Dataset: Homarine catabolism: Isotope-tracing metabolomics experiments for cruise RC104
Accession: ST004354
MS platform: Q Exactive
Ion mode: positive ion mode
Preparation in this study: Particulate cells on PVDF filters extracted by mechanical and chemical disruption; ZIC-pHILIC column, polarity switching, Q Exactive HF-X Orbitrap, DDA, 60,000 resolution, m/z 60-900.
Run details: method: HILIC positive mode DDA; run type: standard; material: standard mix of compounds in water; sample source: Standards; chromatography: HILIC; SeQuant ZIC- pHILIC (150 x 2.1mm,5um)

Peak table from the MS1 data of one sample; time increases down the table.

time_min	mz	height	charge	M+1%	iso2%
9.18	329.2797	1.1e4	-	-	-
9.18	380.0788	9.7e3	-	-	-
9.18	311.1892	9.3e3	-	-	-
9.19	232.0406	3.1e4	-	-	-
9.19	263.1353	2.9e4	-	-	-
9.19	129.7036	1.7e4	-	-	-
9.19	130.4708	1.5e4	-	-	-
9.19	104.0373	1.3e4	-	-	-
9.19	240.1423	1.1e4	-	-	-
9.19	98.0798	9.9e3	-	-	-
9.19	157.0973	8.9e3	-	-	-
9.19	256.1655	8.5e3	-	-	-
9.19	357.0625	6.6e3	-	-	-
9.22	131.0833	3.2e4	-	-	-
9.22	196.0804	1.1e4	-	-	-
9.22	197.1284	9.2e3	-	-	-
9.22	128.1183	9.0e3	-	-	-
9.22	172.0967	7.7e3	-	-	-
9.24	145.0859	3.0e4	-	-	-
9.24	292.0991	1.8e4	-	-	-
9.24	291.0650	1.7e4	-	-	-
9.24	324.2167	1.4e4	-	-	-
9.24	192.0879	1.4e4	-	-	-
9.24	98.9846	1.0e4	-	-	-
9.24	195.1211	9.4e3	-	-	-
9.24	168.0689	9.2e3	-	-	-
9.24	321.1736	8.5e3	-	-	-
9.26	174.1125	2.4e4	-	-	-
9.26	420.1862	1.3e4	-	-	-
9.26	290.2688	1.2e4	-	-	-
9.26	74.0243	1.0e4	-	-	-
9.26	492.3235	9.5e3	-	-	-
9.26	179.1624	8.6e3	-	-	-
9.28	364.1963	1.6e4	-	-	-
9.28	211.0928	1.5e4	-	-	-
9.28	279.1590	1.3e4	-	-	-
9.28	138.0662	1.2e4	-	-	-
9.30	215.0886	1.5e4	-	-	-
9.30	184.1445	9.0e3	-	-	-
9.32	350.1808	1.3e4	-	-	-
